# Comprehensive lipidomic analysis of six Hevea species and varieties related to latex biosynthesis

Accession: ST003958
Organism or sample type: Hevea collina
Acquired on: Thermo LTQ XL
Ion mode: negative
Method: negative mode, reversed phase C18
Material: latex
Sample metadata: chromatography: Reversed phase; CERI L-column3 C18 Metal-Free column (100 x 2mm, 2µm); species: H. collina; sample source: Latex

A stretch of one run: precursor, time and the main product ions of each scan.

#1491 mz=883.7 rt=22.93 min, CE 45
strong (>30%): 156.8 176.4 218.5 289.4 325.7 479.6 521.8 524.0 612.6 703.6 743.6 746.3 871.8

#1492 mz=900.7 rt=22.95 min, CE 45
strong (>30%): 118.0 122.1 124.4 128.5 132.3 152.7 154.8 179.0 191.9 211.8 230.3 252.8 256.0 299.4 364.3 379.9 431.3 648.8

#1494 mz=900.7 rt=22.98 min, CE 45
strong (>30%): 108.1 108.9 128.8 147.6 161.0 171.1 217.4 228.6 281.6 296.3 305.0 311.8 361.1 418.9 450.0 477.9 517.9 545.1 591.9 647.0 695.9 716.4

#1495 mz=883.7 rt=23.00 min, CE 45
strong (>30%): 106.6 107.6 110.0 137.8 139.8 151.7 177.1 310.0 343.5 390.9 413.0 439.7 469.8 582.9 639.7 671.4 758.1 816.3

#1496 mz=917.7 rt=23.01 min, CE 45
strong (>30%): 106.2 109.6 115.4 155.3 186.2 186.4 207.2 209.7 297.6 304.6 465.4 502.8 518.8 873.6

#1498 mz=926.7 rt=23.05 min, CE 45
strong (>30%): 104.4 132.5 149.1 160.6 196.8 207.5 238.3 243.6 320.5 339.4 347.6 551.2 815.4 829.6 873.6

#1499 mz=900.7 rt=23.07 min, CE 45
strong (>30%): 116.9 124.1 129.0 136.6 140.0 141.4 144.5 147.7 152.8 175.9 179.5 185.6 188.2 219.3 419.0 478.5 577.5 642.6 644.2

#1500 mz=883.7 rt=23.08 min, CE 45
strong (>30%): 104.3 109.7 111.7 155.9 166.0 171.7 183.7 295.8 298.3 336.1 362.3 363.0 368.7 594.4

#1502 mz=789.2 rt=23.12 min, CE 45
strong (>30%): 789.2
medium (5-30%): 108.1 110.7 113.2 119.3 141.9 145.8 160.2 163.5 181.8 216.9 237.3 244.7 276.8 377.8 410.9 457.5 493.7 518.7 520.9 558.6 599.1

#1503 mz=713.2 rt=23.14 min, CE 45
strong (>30%): 669.2 713.2
medium (5-30%): 100.3 121.7 149.9 157.6 158.8 185.5 203.0 227.5 251.4 252.6 293.7 459.6 495.6

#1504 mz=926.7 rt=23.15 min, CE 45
strong (>30%): 111.5 119.5 119.5 140.7 151.0 167.6 197.9 229.8 232.0 269.9 343.1 406.5 411.9 903.1

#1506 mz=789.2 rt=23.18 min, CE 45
strong (>30%): 789.2
medium (5-30%): 102.4 102.4 108.7 130.2 136.8 149.6 188.1 236.5 270.0 286.2 302.4 354.8 402.5

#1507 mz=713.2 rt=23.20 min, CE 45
strong (>30%): 713.2
medium (5-30%): 105.7 115.9 121.4 138.0 138.7 150.4 236.0 262.1 318.1 400.1 448.2 451.0 552.3 565.8 568.3

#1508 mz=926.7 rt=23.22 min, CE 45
strong (>30%): 115.6 147.6 183.6 254.8 324.2 324.3 422.6 579.5 849.4

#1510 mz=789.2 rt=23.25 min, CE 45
strong (>30%): 789.2
medium (5-30%): 102.4 117.9 132.3 140.9 157.6 160.2 199.3 248.4 255.8 259.4 361.7 539.1 547.0 640.5

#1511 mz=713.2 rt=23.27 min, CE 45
strong (>30%): 713.2
medium (5-30%): 102.5 120.7 150.0 154.7 179.4 214.0 228.3 314.5 352.1 408.8 444.8 480.2 617.5

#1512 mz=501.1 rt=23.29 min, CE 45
strong (>30%): 154.5 457.7 501.1
medium (5-30%): 101.1 108.0 126.9 143.0 194.0 289.9 326.4 435.7

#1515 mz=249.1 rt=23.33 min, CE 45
strong (>30%): 112.1 113.0 166.8 166.8 201.7 217.1 233.7 249.2

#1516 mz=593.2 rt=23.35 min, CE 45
strong (>30%): 593.2
medium (5-30%): 100.8 103.7 105.1 110.0 142.8 157.5 159.0 163.8 170.5 219.3 239.9 280.8 294.9 388.9 399.1 425.1 481.6 556.6 583.9

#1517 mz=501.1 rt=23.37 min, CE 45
strong (>30%): 501.1
medium (5-30%): 104.8 121.0 124.7 126.8 145.1 200.0 213.4 224.1 268.3 288.8 307.4 320.1 370.5 400.0 400.8 403.4 405.9

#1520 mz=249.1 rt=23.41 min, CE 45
strong (>30%): 123.1 128.9 130.2 154.4 171.8 179.2 200.1 205.2 220.8

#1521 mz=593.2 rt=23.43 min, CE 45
strong (>30%): 101.5 103.0 114.1 139.9 170.4 184.9 188.2 195.9 317.1 372.6 397.5 422.0 430.6 432.9 442.8 471.5 482.6 516.9 517.1 593.2
medium (5-30%): 104.2 128.2

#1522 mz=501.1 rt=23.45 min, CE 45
strong (>30%): 120.6 501.1
medium (5-30%): 102.2 104.0 114.1 121.7 148.7 160.4 166.6 210.5 443.3 501.4

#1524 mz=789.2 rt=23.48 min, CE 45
strong (>30%): 789.2
medium (5-30%): 109.8 137.0 169.0 184.3 195.9 203.3 221.6 258.8 277.3 304.0 342.6 377.8 387.6 447.7

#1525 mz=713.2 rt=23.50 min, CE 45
strong (>30%): 669.2 713.2
medium (5-30%): 102.2 102.5 119.0 125.0 130.2 140.6 145.0 155.0 177.1 187.8 252.6 267.2 331.8 458.2 506.6 507.0 535.4 654.2

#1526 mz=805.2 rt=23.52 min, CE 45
strong (>30%): 100.2 110.7 123.2 139.0 172.4 196.0 297.0 297.8 376.0 386.7 388.5 493.8 699.7 805.2

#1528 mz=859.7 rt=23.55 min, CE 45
strong (>30%): 109.9 110.0 114.0 114.9 132.6 135.4 152.6 152.7 172.0 192.3 195.6 200.1 220.7 231.6 281.5 291.8 321.1 332.8 336.9 369.2 483.4 652.2

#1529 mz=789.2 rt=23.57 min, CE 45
strong (>30%): 789.2
medium (5-30%): 107.7 109.0 167.7 174.2 184.4 205.0 271.7 418.9 461.5 523.6 572.0 710.7 732.5

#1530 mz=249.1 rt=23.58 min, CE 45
strong (>30%): 104.2 104.2 106.5 142.0 149.4 150.6 155.1 165.3 171.7 234.2

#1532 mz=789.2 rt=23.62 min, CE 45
strong (>30%): 789.2
medium (5-30%): 116.1 130.9 144.9 228.5 254.0 343.2 355.7 441.3 496.2 657.3

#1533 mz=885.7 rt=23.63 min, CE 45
strong (>30%): 108.9 113.8 138.9 144.0 149.0 159.5 199.6 308.2 323.3 329.2 329.3 370.3 408.3 668.4 711.8 879.7

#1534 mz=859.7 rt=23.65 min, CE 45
strong (>30%): 104.2 105.3 115.9 116.9 117.3 136.7 152.0 164.4 166.9 214.1 267.2 367.7 490.4 536.0 737.6

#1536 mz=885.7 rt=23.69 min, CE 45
strong (>30%): 102.5 103.3 123.9 134.5 137.6 176.2 215.5 241.4 315.9 421.1 581.1 885.7

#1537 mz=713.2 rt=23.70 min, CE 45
strong (>30%): 713.2
medium (5-30%): 160.9 174.9 213.2 270.8 524.4 567.8 602.9 669.2

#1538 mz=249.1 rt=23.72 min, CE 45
strong (>30%): 110.7 112.6 137.1 141.8 158.5 241.5

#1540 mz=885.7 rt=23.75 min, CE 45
strong (>30%): 101.1 107.4 123.5 131.1 134.9 148.7 161.2 192.7 483.8 701.3 727.8

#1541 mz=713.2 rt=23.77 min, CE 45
strong (>30%): 669.2 713.2
medium (5-30%): 108.9 114.5 114.5 123.7 126.5 141.0 167.3 205.7 213.9 214.1 321.5 446.6 486.2 506.9 562.3 565.5 708.8

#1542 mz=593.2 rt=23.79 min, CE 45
strong (>30%): 593.2
medium (5-30%): 107.1 111.1 114.0 131.5 147.0 153.6 216.8 224.3 262.3 274.5 326.7 354.4 391.9

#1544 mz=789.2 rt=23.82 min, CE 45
strong (>30%): 789.2
medium (5-30%): 105.5 105.7 111.8 116.3 129.5 139.4 144.8 159.5 174.0 182.0 183.0 225.3 233.2 291.8 300.7 439.4 467.6 487.2 520.3 612.4 620.6

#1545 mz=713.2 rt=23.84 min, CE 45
strong (>30%): 669.2 713.2
medium (5-30%): 107.7 204.7 222.6 260.5 260.9 286.4 318.4 329.3 453.2 572.8

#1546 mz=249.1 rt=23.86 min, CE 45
strong (>30%): 105.4 118.2 122.0 129.5 138.9 148.6 169.8 170.4 170.4 171.5 174.4 184.0 184.1 185.6 186.3 196.4 197.0 214.9 225.9 230.1 232.6

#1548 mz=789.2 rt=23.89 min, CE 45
strong (>30%): 789.2
medium (5-30%): 102.0 110.4 117.8 125.1 149.7 163.8 245.1 265.6 267.3 287.2 287.2 383.3 599.9

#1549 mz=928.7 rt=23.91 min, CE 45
strong (>30%): 103.3 119.5 147.1 149.5 162.4 200.3 283.3 311.5 415.3 424.0 528.5 680.2 740.0 882.7

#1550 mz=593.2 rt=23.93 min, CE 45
strong (>30%): 355.0 593.2
medium (5-30%): 110.5 110.5 114.9 202.3 230.0 318.2 423.1 479.9 496.5 564.6

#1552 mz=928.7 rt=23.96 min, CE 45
strong (>30%): 105.6 112.0 137.8 163.4 178.9 193.6 207.7 279.3 283.5 319.0 402.0 646.6 867.0 882.7

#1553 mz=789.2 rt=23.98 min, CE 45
strong (>30%): 789.2
medium (5-30%): 100.6 120.9 142.3 143.1 200.4 215.9 239.2 256.0 260.7 278.5 294.9 304.1 361.9 421.6 429.1 601.1 648.8 667.0 782.9

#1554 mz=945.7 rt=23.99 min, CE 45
strong (>30%): 109.9 128.9 136.1 223.5 223.8 264.8 474.9 752.4 767.7 820.4 842.2

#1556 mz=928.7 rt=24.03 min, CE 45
strong (>30%): 120.8 170.4 185.3 223.7 234.6 256.9 271.9 294.4 302.0 307.2 331.9 348.5 357.8 453.1 539.5 720.6 882.7

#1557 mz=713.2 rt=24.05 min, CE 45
strong (>30%): 669.2 713.2
medium (5-30%): 137.5 149.7 158.0 162.5 166.0 201.9 311.3 368.2 401.2 486.2 500.5

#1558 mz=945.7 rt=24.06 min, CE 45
strong (>30%): 111.2 116.7 120.1 122.1 159.1 162.9 175.4 178.2 179.3 184.9 186.6 267.8 328.8 330.5 571.5 672.2 782.5

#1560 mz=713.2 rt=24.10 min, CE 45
strong (>30%): 669.2 670.2 713.2
medium (5-30%): 126.3 126.6 132.9 166.7 175.3 206.0 294.7 319.4 324.4 411.9 632.4

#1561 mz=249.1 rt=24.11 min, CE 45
strong (>30%): 103.5 113.7 148.8 162.5 167.9 202.2 249.1
medium (5-30%): 123.1 129.4 134.7 223.4

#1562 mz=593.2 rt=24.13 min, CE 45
strong (>30%): 395.0 441.7 593.2
medium (5-30%): 101.4 106.8 113.6 115.8 128.2 162.9 163.0 298.6 315.7 532.6

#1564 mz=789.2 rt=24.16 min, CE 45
strong (>30%): 789.2
medium (5-30%): 105.9 123.0 132.7 145.8 151.2 166.2 183.8 185.5 186.9 201.6 207.0 248.1 282.3 355.7 418.1 518.1

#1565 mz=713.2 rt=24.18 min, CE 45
strong (>30%): 669.2 713.2
medium (5-30%): 102.4 103.5 165.6 176.6 237.4 262.3 262.3 334.8 354.4 377.0 450.8 644.0

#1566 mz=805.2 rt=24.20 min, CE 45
strong (>30%): 110.1 120.2 142.7 143.5 145.0 165.5 175.9 185.1 187.4 208.8 227.3 261.1 285.1 329.7 372.6 382.0 423.5 530.1 608.6 777.4 793.0 805.2

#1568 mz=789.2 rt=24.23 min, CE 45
strong (>30%): 789.2
medium (5-30%): 111.1 122.6 138.0 154.9 240.4 242.5 243.2 332.2 356.0 384.6 426.3 440.5 469.3 694.9 696.3 765.4

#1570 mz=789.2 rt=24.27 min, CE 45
strong (>30%): 789.2
medium (5-30%): 102.7 103.3 103.6 105.5 106.3 109.0 123.3 136.0 146.7 169.9 176.1 204.1 272.7 290.4 298.1 324.1 445.5 449.2 487.5 575.9 736.8

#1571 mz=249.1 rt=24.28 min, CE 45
strong (>30%): 116.0 116.6 134.4 135.9 144.0 144.7 160.5 208.6 212.6 213.1 221.3 236.3 246.0 249.1

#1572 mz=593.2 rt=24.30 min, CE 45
strong (>30%): 113.9 114.2 118.8 162.1 173.2 196.7 243.8 287.9 555.0 593.2
medium (5-30%): 104.6 370.2 391.6

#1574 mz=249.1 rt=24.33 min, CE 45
strong (>30%): 106.0 113.4 114.2 124.0 126.4 128.2 129.3 137.6 139.7 148.2 151.5 182.2

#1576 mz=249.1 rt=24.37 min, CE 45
strong (>30%): 120.1 127.3 132.7 133.6 152.9 167.4 185.0 235.2 236.1

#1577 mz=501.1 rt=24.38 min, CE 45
strong (>30%): 358.5 501.1
medium (5-30%): 104.6 123.9 129.5 174.6 182.1 197.2 202.4 238.6 286.4 327.3 346.4 350.7 388.7 435.5 440.2 501.2
